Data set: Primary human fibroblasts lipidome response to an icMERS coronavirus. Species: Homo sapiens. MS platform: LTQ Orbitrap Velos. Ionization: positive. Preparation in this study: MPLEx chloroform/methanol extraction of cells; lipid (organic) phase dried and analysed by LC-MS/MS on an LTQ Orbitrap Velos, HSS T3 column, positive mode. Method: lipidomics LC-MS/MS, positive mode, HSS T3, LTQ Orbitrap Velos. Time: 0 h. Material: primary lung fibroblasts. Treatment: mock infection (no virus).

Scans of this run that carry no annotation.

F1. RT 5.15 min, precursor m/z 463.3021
{"mz": [446.2076,445.2830,454.9307,171.1091,418.1088,403.3263,123.0170,343.3182,387.3163,405.3583], "y": [100,58,44,34,33,30,30,29,28,28]}

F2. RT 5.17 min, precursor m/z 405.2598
{"mz": [387.3819,360.2172,304.1856,342.0955,347.2782,330.3318,331.3868,388.1683,329.1315,361.0797], "y": [100,61,53,52,48,41,27,26,21,19]}

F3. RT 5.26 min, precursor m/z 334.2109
{"mz": [316.2126,251.2281,271.1920,317.1955,260.2256,183.1812,113.1467,274.2586,292.3349,289.1867], "y": [100,25,23,18,15,10,9,9,8,7]}

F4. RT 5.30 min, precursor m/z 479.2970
{"mz": [461.5068,421.4117,403.3863,419.2853,462.3334,434.3689,382.3658,394.3235,435.4416,468.3825], "y": [100,61,42,26,24,22,21,21,20,19]}

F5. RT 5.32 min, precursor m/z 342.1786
{"mz": [297.2379,324.1912,279.2185,254.2474,306.2363,325.3719,139.1058,187.0791,237.2608,307.3059], "y": [100,66,34,20,18,17,16,14,13,12]}

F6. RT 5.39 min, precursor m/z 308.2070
{"mz": [291.2063,290.1529,263.0536,276.1836,101.0732,273.1839,155.1471,277.2018,135.0594,249.1394], "y": [100,89,32,20,13,13,12,11,8,8]}

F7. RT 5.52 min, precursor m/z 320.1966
{"mz": [302.2959,303.2057,237.2024,157.1788,163.1451,246.2159,143.0738,195.1972,257.2131,139.1358], "y": [100,66,46,20,20,20,18,17,16,14]}

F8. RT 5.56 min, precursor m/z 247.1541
{"mz": [229.1664,205.1680,219.2016,149.0935,113.0660,189.1429,201.2229,217.2158,125.0982,135.0574], "y": [100,46,46,34,29,28,23,16,15,13]}

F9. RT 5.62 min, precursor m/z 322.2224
{"mz": [304.1400,305.2650,277.2214,209.0608,141.0314,113.1443,264.1957,259.1449,221.1805,234.2130], "y": [100,85,39,16,15,15,14,13,13,11]}

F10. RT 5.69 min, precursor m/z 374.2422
{"mz": [357.1698,311.2594,356.2970,291.2115,329.3514,314.2140,339.2981,328.2568,293.2534,167.1834], "y": [100,95,78,66,55,21,20,18,18,17]}

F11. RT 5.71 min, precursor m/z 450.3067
{"mz": [392.3051,387.3189,432.3612,433.3123,405.3888,123.0523,369.2525,181.1226,391.3516,139.0818], "y": [100,40,34,32,31,26,15,13,10,10]}

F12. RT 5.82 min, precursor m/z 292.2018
{"mz": [209.1961,274.1060,247.1369,275.1958,236.1987,210.0878,141.1492,260.3059,148.9600,232.2501], "y": [100,88,40,38,18,16,13,10,10,9]}

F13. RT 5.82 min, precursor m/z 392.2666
{"mz": [292.2020,307.2129,308.2164,289.2018,149.0231,374.2647,290.2049,373.2582,150.0268,334.2131], "y": [100,11,10,5,4,4,4,3,2,1]}

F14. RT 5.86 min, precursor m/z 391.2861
{"mz": [373.3008,279.1503,148.9363,289.2172,307.2315,113.0663,374.2402,261.1611,167.0087,328.1365], "y": [100,39,34,31,18,12,10,7,6,5]}

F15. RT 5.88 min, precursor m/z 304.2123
{"mz": [287.1520,286.1894,211.1654,269.2944,272.2705,248.1317,268.3305,139.0775,221.1144,169.1987], "y": [100,53,50,15,14,13,11,10,9,9]}

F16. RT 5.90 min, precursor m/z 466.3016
{"mz": [448.3547,449.3827,419.3885,421.3428,408.3406,403.2974,393.4083,369.3715,385.2786,407.2840], "y": [100,46,37,36,31,26,22,17,17,14]}

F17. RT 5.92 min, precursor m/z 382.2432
{"mz": [337.2957,364.2592,365.2780,319.2346,305.2643,336.2883,340.2583,123.0678,248.1414,324.2902], "y": [100,79,29,20,18,12,10,9,9,9]}

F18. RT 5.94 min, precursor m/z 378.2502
{"mz": [360.2280,292.2021,332.2317,304.2028,277.1564,322.1786,318.1815,286.1534,140.1439,276.1748], "y": [100,36,6,6,5,2,2,1,1,1]}

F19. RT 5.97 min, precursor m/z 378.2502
{"mz": [292.2096,360.2545,333.3799,361.2844,292.8881,304.2830,315.3513,320.2551,334.1447,125.0916], "y": [100,83,12,6,5,3,3,3,3,3]}

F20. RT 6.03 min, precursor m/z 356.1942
{"mz": [356.1929,272.0981,338.1412,243.0539,273.0804,282.0812,299.1857,267.9945,340.1780,271.9339], "y": [100,17,4,3,3,3,2,2,2,2]}

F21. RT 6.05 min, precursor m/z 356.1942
{"mz": [338.3940,339.2712,311.2975,173.1955,293.2822,299.3207,258.1565,310.3307,272.1099,296.3203], "y": [100,93,69,40,38,37,35,34,33,30]}

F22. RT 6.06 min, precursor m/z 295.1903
{"mz": [295.1884,221.1173,239.1281,277.2156,277.1791,137.0962,123.0802,193.1223,139.1115,109.1011], "y": [100,48,20,11,9,9,8,8,7,6]}

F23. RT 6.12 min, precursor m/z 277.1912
{"mz": [259.1590,205.1648,148.9943,219.2625,235.1322,249.2558,221.2085,203.1618,231.2631,241.2349], "y": [100,24,16,16,15,15,14,14,12,10]}

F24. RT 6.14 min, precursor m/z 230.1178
{"mz": [213.1569,174.2196,202.0596,129.1233,170.1443,149.0335,173.0243,198.2029,160.0264,148.1387], "y": [100,12,12,10,6,5,4,4,3,2]}

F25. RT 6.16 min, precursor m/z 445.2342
{"mz": [429.1280,427.3102,255.0934,239.1691,371.2597,428.3967,357.2782,329.2347,313.1143,413.2376], "y": [100,26,19,15,15,14,12,10,10,9]}

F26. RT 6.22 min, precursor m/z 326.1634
{"mz": [308.2666,309.1659,281.2187,243.1575,291.2344,251.0397,267.2270,266.1417,279.9731,290.2764], "y": [100,58,52,31,21,18,17,13,12,10]}

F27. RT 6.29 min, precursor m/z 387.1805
{"mz": [105.0189,281.1282,263.1033,126.9895,369.3000,265.1956,233.0960,118.9634,145.0134,327.2458], "y": [100,57,22,21,16,12,6,6,6,5]}

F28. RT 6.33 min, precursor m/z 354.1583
{"mz": [336.2914,103.0743,322.3789,337.3326,309.2975,175.1683,253.1774,291.1768,319.3670,280.1747], "y": [100,29,24,23,23,22,14,12,12,10]}

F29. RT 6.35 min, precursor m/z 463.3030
{"mz": [445.4184,446.2757,405.3229,387.2743,418.3149,400.3335,369.3626,403.3152,384.3499,343.1832], "y": [100,88,58,54,44,32,30,22,18,17]}

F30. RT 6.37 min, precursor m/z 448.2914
{"mz": [403.2809,431.2227,385.3214,430.3570,283.1032,390.2480,367.1650,413.2319,363.0991,388.3910], "y": [100,58,52,52,45,42,33,19,19,18]}

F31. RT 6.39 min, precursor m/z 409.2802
{"mz": [292.2022,362.2395,293.2060,392.2521,336.2171,261.1555,364.1200,260.1524,361.2340,333.2367], "y": [100,38,28,27,18,17,16,14,14,10]}

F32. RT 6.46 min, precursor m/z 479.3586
{"mz": [462.3721,392.3256,434.3887,461.3906,421.3897,292.2506,416.3591,444.2150,388.4236,419.3028], "y": [100,50,23,19,10,9,8,8,6,5]}

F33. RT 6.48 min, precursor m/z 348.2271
{"mz": [330.2488,265.1727,292.3085,264.2860,293.2014,246.1694,306.2027,303.2837,233.2538,274.2545], "y": [100,28,18,16,9,8,8,5,5,4]}

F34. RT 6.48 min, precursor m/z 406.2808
{"mz": [361.2309,304.1655,322.1757,361.1268,360.2283,220.1081,388.2555,304.2014,370.2480,358.2512], "y": [100,42,39,30,26,13,10,10,10,9]}

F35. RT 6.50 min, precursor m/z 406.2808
{"mz": [361.2883,304.1180,388.3339,389.3028,362.2823,343.1816,360.3918,370.2798,348.3369,346.2873], "y": [100,88,59,15,12,12,7,7,6,6]}

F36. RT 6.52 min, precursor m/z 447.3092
{"mz": [402.4058,289.1828,429.2970,431.2620,430.4276,387.2772,389.3438,348.3571,360.3322,388.3588], "y": [100,48,46,46,23,21,21,18,14,13]}

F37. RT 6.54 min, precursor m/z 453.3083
{"mz": [408.2489,292.2020,361.2359,372.2279,210.1852,332.2330,260.1518,360.2278,227.2121,374.2432], "y": [100,20,16,12,7,6,6,4,4,3]}

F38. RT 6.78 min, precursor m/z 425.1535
{"mz": [408.3597,390.2798,407.3854,351.3303,365.1796,326.2522,367.3417,293.1621,380.3038,416.9918], "y": [100,51,34,18,15,14,14,11,10,10]}

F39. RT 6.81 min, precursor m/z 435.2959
{"mz": [372.2278,390.2750,288.1706,98.9839], "y": [100,28,11,2]}

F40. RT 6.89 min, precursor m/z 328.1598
{"mz": [310.3142,245.1840,311.2473,251.0605,283.2349,253.0642,252.1308,254.1696,293.2797,236.2336], "y": [100,81,77,43,39,35,34,26,23,20]}

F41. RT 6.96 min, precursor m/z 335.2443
{"mz": [317.3421,251.0747,293.2896,233.1576,250.1517,163.0149,303.2349,307.3093,191.0950,290.2212], "y": [100,65,43,34,29,14,11,10,9,9]}

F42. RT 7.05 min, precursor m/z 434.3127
{"mz": [389.2669,376.3363,388.2814,416.3362,392.2826,371.3220,323.0049,417.3566,265.1729,292.3127], "y": [100,73,44,17,17,6,5,5,4,3]}

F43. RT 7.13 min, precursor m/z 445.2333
{"mz": [429.1278,427.5061,371.3186,428.4539,385.3434,239.1854,401.1874,377.3192,387.3659,329.2557], "y": [100,17,14,13,13,9,9,8,7,7]}

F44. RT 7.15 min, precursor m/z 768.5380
{"mz": [393.3564,708.3787,751.5676,750.7068,376.3520,670.6037,614.4781,309.0622,688.9533,726.1290], "y": [100,46,44,43,31,30,30,27,20,18]}

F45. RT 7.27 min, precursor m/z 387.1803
{"mz": [105.0282,281.1172,126.9707,263.0877,265.1190,118.9484,233.0402,369.2505,245.1006,144.9827], "y": [100,49,17,16,9,7,6,4,4,4]}

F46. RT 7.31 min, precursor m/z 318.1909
{"mz": [113.0596,226.2193,264.3223,136.1076,210.0530,162.8944,275.9731,196.0675,161.0177,305.7626], "y": [100,8,7,7,7,6,6,6,6,5]}

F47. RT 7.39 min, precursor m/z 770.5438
{"mz": [395.3978,752.8052,752.0347,753.5695,482.2617,731.9800,394.2326,541.9614,325.1135,736.1673], "y": [100,42,39,37,31,28,28,27,26,24]}

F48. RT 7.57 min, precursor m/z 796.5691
{"mz": [421.4195,398.3263,399.3818,779.3543,774.6298,711.2436,778.2215,329.0027,547.1907,471.4349], "y": [100,98,94,64,43,39,35,25,23,20]}

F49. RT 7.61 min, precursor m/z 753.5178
{"mz": [377.2819,378.2804,376.2626], "y": [100,63,60]}

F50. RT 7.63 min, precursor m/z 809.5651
{"mz": [434.2537,792.0429,635.5438,781.5917,657.3962,549.9847,717.5511,647.5890,722.8392,763.6779], "y": [100,37,29,24,22,22,19,18,18,17]}

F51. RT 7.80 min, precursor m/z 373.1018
{"mz": [313.1999,197.1138,139.0741,128.9534,225.1469,355.1844,249.0294,197.0804,242.0646,167.9211], "y": [100,39,38,28,27,27,24,24,23,22]}

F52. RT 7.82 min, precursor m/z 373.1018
{"mz": [355.2946,313.1946,357.1124,299.2055,239.1208,139.0707,329.1713,271.1797,243.2123,213.1307], "y": [100,61,40,32,30,21,19,16,16,14]}

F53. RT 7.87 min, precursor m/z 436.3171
{"mz": [377.2832,376.2690,378.3438,391.3642,418.2522,419.2926,390.3726,392.4026,351.1032,234.2376], "y": [100,42,19,17,16,5,4,4,3,3]}

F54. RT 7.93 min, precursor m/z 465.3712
{"mz": [378.4292,376.3812,447.4345,377.3565,405.3813,448.4381,407.3683,402.4491,250.2003,403.4303], "y": [100,48,42,25,24,18,16,15,12,11]}

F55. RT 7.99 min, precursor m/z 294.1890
{"mz": [209.1213,210.1350,275.2158,276.2246,211.0841,219.2158], "y": [100,89,35,21,14,9]}

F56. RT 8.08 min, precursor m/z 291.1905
{"mz": [209.0496,274.1784,273.2297,231.1277,189.0067,218.1212,245.1397,149.0332,275.2188,263.1765], "y": [100,52,36,9,9,9,8,8,8,6]}

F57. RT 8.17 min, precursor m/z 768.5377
{"mz": [751.5906,393.4103,376.4079,497.4432,668.3814,608.3908,687.3768,708.4152,683.3503], "y": [100,99,77,10,10,5,5,4,2]}

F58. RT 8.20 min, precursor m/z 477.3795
{"mz": [102.0777,376.2862,377.2990,378.3269,421.4104,460.3067,459.3333,364.4070], "y": [100,16,11,3,1,1,1,1]}

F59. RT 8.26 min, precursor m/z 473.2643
{"mz": [455.4144,456.4041,417.3581,441.4475,413.1266,415.4687,374.4193,431.1720,195.1236,410.2267], "y": [100,69,54,48,35,32,24,22,20,20]}

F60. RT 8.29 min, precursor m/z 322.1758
{"mz": [266.2089,304.2152,238.1387,305.1920,277.2259,248.2141,262.2646,264.2487,153.0440,163.0749], "y": [100,72,31,29,19,11,8,7,5,5]}

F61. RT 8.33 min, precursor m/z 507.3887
{"mz": [132.1383,475.3496,376.2599,395.2642,465.8101,461.3999,176.9818,131.1612,425.4003,219.1868], "y": [100,17,15,7,5,4,4,4,4,4]}

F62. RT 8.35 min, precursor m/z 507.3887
{"mz": [132.0008,376.2776,475.4766,489.3450,447.2404,449.3414,395.3282,462.3612,448.1654,464.2917], "y": [100,38,35,33,20,16,15,12,8,8]}

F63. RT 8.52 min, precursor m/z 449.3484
{"mz": [376.2725,431.4321,404.4438,391.3691,389.3230,438.3132,432.4381,413.3385,390.2952,449.3477], "y": [100,22,15,8,8,4,4,4,4,3]}

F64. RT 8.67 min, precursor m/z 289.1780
{"mz": [271.2245,106.0853,261.1633,149.0151,227.2555,243.2601,229.2362,189.0963,272.3389,233.1518], "y": [100,25,22,17,15,13,12,10,9,9]}

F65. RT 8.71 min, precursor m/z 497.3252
{"mz": [441.3027,410.3111,480.4738,479.3114,437.4161,465.4640,439.4765,451.3809,411.7845,442.2967], "y": [100,91,63,56,54,27,23,21,19,17]}

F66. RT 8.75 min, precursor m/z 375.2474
{"mz": [358.2635,293.1800,302.1848,357.2983,209.0828,292.2090,356.3299,275.1494,318.3488,290.0202], "y": [100,100,55,18,15,8,5,5,4,4]}

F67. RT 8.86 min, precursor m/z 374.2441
{"mz": [374.2393,355.2475,356.2512,128.9532,357.1384,311.2026,331.0289,123.1159,310.2027,267.2281], "y": [100,2,2,1,1,1,1,1,1,1]}

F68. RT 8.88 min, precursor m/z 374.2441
{"mz": [356.3450,357.3042,311.3034,169.1451,290.1067,346.2436,339.2708,329.3005,123.0033,151.1255], "y": [100,87,47,22,16,15,14,14,12,11]}

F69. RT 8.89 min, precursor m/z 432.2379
{"mz": [98.9839,387.1940,331.1303,210.9501,208.9528,133.0858,424.3294,105.0688,234.9603,165.1775], "y": [100,58,52,25,18,12,7,6,6,6]}

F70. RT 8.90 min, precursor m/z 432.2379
{"mz": [387.2385,415.2796,320.9565,414.2356,322.8866,369.3304,330.2819,405.3243,321.9976,372.1567], "y": [100,74,27,25,20,7,6,6,5,5]}

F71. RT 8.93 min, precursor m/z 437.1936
{"mz": [392.4112,419.4253,210.2233,377.2842,420.4753,336.3138,228.2397,378.3867,379.3809,393.4559], "y": [100,56,50,33,19,16,12,9,8,7]}

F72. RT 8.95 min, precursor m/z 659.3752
{"mz": [616.3340,624.5268,641.7364,595.9948,601.4828,474.4526,642.5656,547.4480,541.3156,612.7083], "y": [100,86,81,56,41,38,38,38,33,31]}

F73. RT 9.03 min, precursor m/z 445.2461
{"mz": [429.1283,387.3327,427.3158,437.3715,428.2882,385.2731,436.7436,400.4052,403.0741,401.3284], "y": [100,12,11,10,8,7,6,6,6,5]}

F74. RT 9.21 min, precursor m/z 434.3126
{"mz": [416.2899,350.2433,376.2598,210.1853,227.2117,249.1586,98.9837,434.3111,278.0697,181.8017], "y": [100,82,55,48,27,23,17,17,8,8]}

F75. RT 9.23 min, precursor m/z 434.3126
{"mz": [416.3599,376.3455,225.2364,323.0487,417.3948,371.2663,320.8262,210.1578,190.9546,389.3626], "y": [100,14,11,9,8,5,4,4,4,3]}

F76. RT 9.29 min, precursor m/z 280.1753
{"mz": [153.9561,220.1720], "y": [100,99]}

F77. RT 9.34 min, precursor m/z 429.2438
{"mz": [412.2174,98.9838,341.0181,359.0289,208.9526,370.9633,371.9589,149.0453,246.8314,426.5166], "y": [100,40,34,30,27,9,8,8,4,4]}

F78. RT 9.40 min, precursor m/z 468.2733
{"mz": [451.4406,450.3290,423.4770,410.3747,459.9204,433.4233,359.1204,405.3471,409.4034,459.3086], "y": [100,80,27,25,18,14,12,11,11,10]}

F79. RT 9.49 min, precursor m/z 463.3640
{"mz": [376.2540,446.1864,445.2506,407.2269,455.0265,418.3386,403.2089,415.1894,383.2463,356.2756], "y": [100,45,33,17,15,14,8,8,7,7]}

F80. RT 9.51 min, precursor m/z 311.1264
{"mz": [311.1261,142.9385,119.0489,253.8901,138.1277,265.1221,128.9534,105.0333,153.1385,275.2037], "y": [100,46,6,4,4,4,3,2,2,2]}

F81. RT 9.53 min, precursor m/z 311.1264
{"mz": [293.2709,265.1962,138.1737,275.2971,251.1641,279.2362,153.0810,237.2206,123.0000,193.2151], "y": [100,22,18,12,11,10,9,8,8,8]}

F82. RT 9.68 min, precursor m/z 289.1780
{"mz": [271.1805,261.1749,229.1970,247.1719,106.0660,233.0569,149.0422,243.1607,167.1013,228.2164], "y": [100,39,33,28,27,25,24,22,21,19]}

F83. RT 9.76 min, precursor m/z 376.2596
{"mz": [293.2127,358.2822,302.3264,331.3764,359.3338,292.2482,209.2373,357.4267,318.2792,270.2263], "y": [100,79,47,43,19,12,11,9,6,5]}

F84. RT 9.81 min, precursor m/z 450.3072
{"mz": [392.2626,432.3832,433.2516,405.3678,377.4125,391.3117,387.3961,376.3568,441.6713,312.2471], "y": [100,18,12,11,5,4,4,4,4,3]}

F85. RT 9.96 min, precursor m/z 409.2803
{"mz": [391.2915,392.3714,349.2016,364.3380,373.4290,363.4275,140.1441,366.4424,321.3131,365.2296], "y": [100,49,24,13,13,12,8,8,7,6]}

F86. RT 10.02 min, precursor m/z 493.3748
{"mz": [476.4030,392.3528,475.3726,102.1202,381.3777,435.1911,374.3449,394.3305,433.2995,393.4242], "y": [100,96,63,56,24,17,8,8,8,7]}

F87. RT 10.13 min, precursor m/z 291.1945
{"mz": [273.2203,207.1172,151.0392,123.0615,231.2710,169.1705,235.2943,245.2489,274.2552,234.2345], "y": [100,28,25,20,20,17,17,14,13,13]}

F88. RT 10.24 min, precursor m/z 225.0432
{"mz": [105.0333,166.9574,209.0288,211.0079,207.1743,197.0962,179.1796,189.1653,184.9681,147.0448], "y": [100,45,32,8,5,4,3,2,2,2]}

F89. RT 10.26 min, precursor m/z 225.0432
{"mz": [207.1326,104.9568,208.9859,210.9664,189.1899,141.1565,197.2182,109.0965,169.1174,208.0782], "y": [100,77,68,16,10,7,7,5,5,4]}

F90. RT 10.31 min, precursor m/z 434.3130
{"mz": [350.3794,416.4259,376.3244,417.4713,392.3541,323.0946,399.2650,402.3443,321.0407,349.0663], "y": [100,38,33,21,19,13,13,12,11,10]}

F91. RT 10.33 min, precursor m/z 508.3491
{"mz": [490.4671,450.1912,423.1976,393.4736,394.3282,489.4716,491.2950,348.3406,132.1173,463.2976], "y": [100,35,28,21,19,18,16,16,15,15]}

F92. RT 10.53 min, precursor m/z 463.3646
{"mz": [376.4134,446.2304,445.3128,454.8389,403.4586,405.3933,428.2191,427.1953,407.2340,389.2327], "y": [100,80,75,28,28,22,16,15,11,11]}

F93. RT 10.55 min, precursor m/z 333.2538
{"mz": [315.2677,277.2192,259.2688,273.0937,291.2119,251.1758,297.3176,211.0898,287.2600,139.1459], "y": [100,47,16,16,13,11,11,10,10,10]}

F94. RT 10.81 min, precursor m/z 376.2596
{"mz": [293.2925,358.3796,292.2833,306.2032,302.3164,291.2065,274.2071,359.3192,275.2957,331.1884], "y": [100,83,47,37,34,31,30,29,24,23]}

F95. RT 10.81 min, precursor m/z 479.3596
{"mz": [392.2544,350.2418,367.2691,434.2994,308.1949,374.2435,102.1274,128.9530,103.1307,287.7512], "y": [100,40,34,28,23,23,17,9,7,7]}

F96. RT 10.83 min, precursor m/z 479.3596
{"mz": [392.2749,434.3631,461.2942,367.3256,419.1575,462.4243,393.3507,433.2378,471.0852,397.9841], "y": [100,15,13,8,4,2,2,2,2,1]}

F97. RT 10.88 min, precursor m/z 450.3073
{"mz": [392.3196,405.3589,432.4031,391.3456,433.3087,390.1684,271.2586,365.0499,268.1326,388.4662], "y": [100,28,27,21,14,9,9,7,6,5]}

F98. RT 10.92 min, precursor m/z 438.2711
{"mz": [422.2536,394.2990,421.2495,379.3585,393.3947,381.3983,395.6562,383.2902,327.3566,411.3043], "y": [100,61,16,11,9,4,3,3,2,2]}

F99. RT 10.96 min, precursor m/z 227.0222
{"mz": [97.1009,100.1116,199.1113,95.0849,109.1012,111.1168,191.1790,209.1880,128.9529,211.0245], "y": [100,94,90,78,75,74,72,70,53,50]}

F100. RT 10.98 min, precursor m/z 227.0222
{"mz": [209.2392,181.2085,191.2389,163.1237,211.0508,169.1475,167.0580,125.1120,123.1192,195.1877], "y": [100,41,17,12,10,10,10,9,8,5]}
